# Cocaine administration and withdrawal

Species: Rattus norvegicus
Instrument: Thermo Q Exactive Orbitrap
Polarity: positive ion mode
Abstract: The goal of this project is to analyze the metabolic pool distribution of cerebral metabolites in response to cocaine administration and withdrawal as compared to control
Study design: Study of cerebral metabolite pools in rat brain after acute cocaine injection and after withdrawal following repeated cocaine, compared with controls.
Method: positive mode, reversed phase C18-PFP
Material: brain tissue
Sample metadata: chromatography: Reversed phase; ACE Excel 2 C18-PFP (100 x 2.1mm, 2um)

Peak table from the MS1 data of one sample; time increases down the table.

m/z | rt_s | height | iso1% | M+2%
330.2 | 111 | 3.6e5 | - | -
120.2 | 111 | 2.0e5 | 14 | -
225.1 | 112 | 1.4e5 | - | -
415.8 | 112 | 1.4e5 | 26 | -
441.7 | 112 | 1.3e5 | 26 | 12
198.1 | 113 | 3.4e6 | 10 | 2
328.1 | 114 | 2.6e6 | 16 | -
360.1 | 114 | 2.6e5 | 22 | -
455.6 | 115 | 1.4e5 | 9 | -
257.1 | 115 | 1.2e5 | - | -
96.1 | 116 | 2.7e5 | - | -
196.0 | 117 | 3.1e5 | - | -
520.0 | 117 | 2.6e5 | 28 | 10
269.1 | 117 | 1.5e5 | 16 | -
133.1 | 118 | 1.3e5 | 18 | -
451.6 | 120 | 1.8e5 | - | -
220.1 | 120 | 4.3e6 | 10 | 2
438.6 | 120 | 3.4e5 | 13 | 4
460.9 | 120 | 1.3e5 | 26 | 19
384.1 | 120 | 5.6e5 | 20 | -
358.0 | 122 | 1.8e6 | 18 | 4
374.9 | 122 | 9.9e5 | 17 | 5
714.8 | 122 | 4.9e5 | 37 | 7
316.3 | 122 | 1.4e5 | 27 | -
374.3 | 122 | 1.2e5 | - | -
357.4 | 122 | 1.6e5 | - | -
189.2 | 123 | 1.6e5 | 17 | -
342.0 | 123 | 1.4e5 | 15 | 12
420.0 | 123 | 1.4e5 | - | -
418.0 | 124 | 2.8e5 | - | -
96.1 | 124 | 2.4e5 | - | -
212.1 | 124 | 1.3e5 | - | -
438.9 | 124 | 3.9e5 | - | -
469.4 | 126 | 6.9e5 | - | -
625.5 | 126 | 4.9e5 | - | -
375.8 | 126 | 1.9e5 | - | -
95.6 | 126 | 1.7e5 | - | -
403.2 | 126 | 1.4e5 | 21 | -
357.9 | 127 | 2.1e5 | 18 | -
162.1 | 127 | 1.8e5 | - | -
186.1 | 127 | 1.6e5 | - | -
316.1 | 128 | 4.3e5 | 18 | -
367.1 | 130 | 7.6e5 | 20 | 4
210.2 | 130 | 1.3e7 | 12 | 2
209.3 | 130 | 1.4e6 | - | -
419.0 | 130 | 4.8e5 | 23 | 8
413.9 | 131 | 6.2e5 | 25 | 6
196.1 | 131 | 4.5e5 | 14 | -
399.9 | 131 | 2.9e5 | 29 | -
413.1 | 131 | 1.7e5 | - | -
205.1 | 132 | 3.4e7 | 11 | 1
408.9 | 132 | 2.2e6 | 23 | 4
188.2 | 132 | 2.1e5 | - | -
288.2 | 132 | 2.2e5 | 16 | -
281.2 | 132 | 1.2e5 | 16 | -
256.0 | 133 | 6.2e5 | 12 | -
464.9 | 135 | 1.9e5 | - | -
316.3 | 136 | 1.3e5 | 20 | 8
367.9 | 136 | 1.4e5 | - | -
459.6 | 137 | 3.4e5 | - | -
612.3 | 137 | 2.0e5 | 6 | -
130.2 | 139 | 3.0e6 | 10 | -
226.0 | 140 | 2.0e5 | - | -
95.9 | 141 | 2.0e5 | - | -
146.2 | 142 | 1.8e5 | - | -
626.0 | 145 | 1.6e5 | 29 | 11
114.2 | 146 | 3.2e5 | 15 | -
300.1 | 146 | 5.4e5 | 17 | 3
237.1 | 146 | 1.2e5 | 16 | -
261.2 | 147 | 1.8e5 | - | -
596.2 | 147 | 1.5e5 | 13 | 17
440.3 | 148 | 1.6e5 | - | -
571.4 | 148 | 2.0e5 | - | -
469.4 | 149 | 1.9e5 | - | -
470.1 | 149 | 1.5e5 | - | -
227.2 | 150 | 3.4e5 | 19 | -
197.1 | 150 | 6.6e5 | - | -
198.1 | 150 | 2.0e5 | - | -
96.1 | 151 | 3.2e5 | - | -
416.1 | 151 | 1.2e6 | 25 | 7
598.4 | 151 | 1.7e5 | - | -
414.1 | 151 | 1.2e5 | 37 | -
187.0 | 152 | 7.1e5 | 14 | -
359.0 | 152 | 3.0e5 | - | -
169.2 | 152 | 7.0e6 | - | -
186.1 | 152 | 2.1e6 | - | -
170.2 | 152 | 1.7e6 | 15 | -
168.3 | 152 | 1.4e6 | - | -
336.8 | 152 | 8.2e5 | - | -
337.8 | 152 | 4.5e5 | 18 | -
360.0 | 152 | 1.8e5 | 38 | -
358.1 | 152 | 1.7e5 | - | -
191.2 | 152 | 1.5e5 | - | -
536.2 | 152 | 1.5e5 | 15 | -
335.3 | 152 | 1.5e5 | - | -
447.0 | 152 | 1.3e5 | - | -
352.7 | 153 | 1.1e6 | 27 | 5
573.8 | 153 | 2.6e5 | 48 | 21
374.9 | 153 | 1.4e5 | 33 | -
261.2 | 153 | 4.0e5 | 10 | -
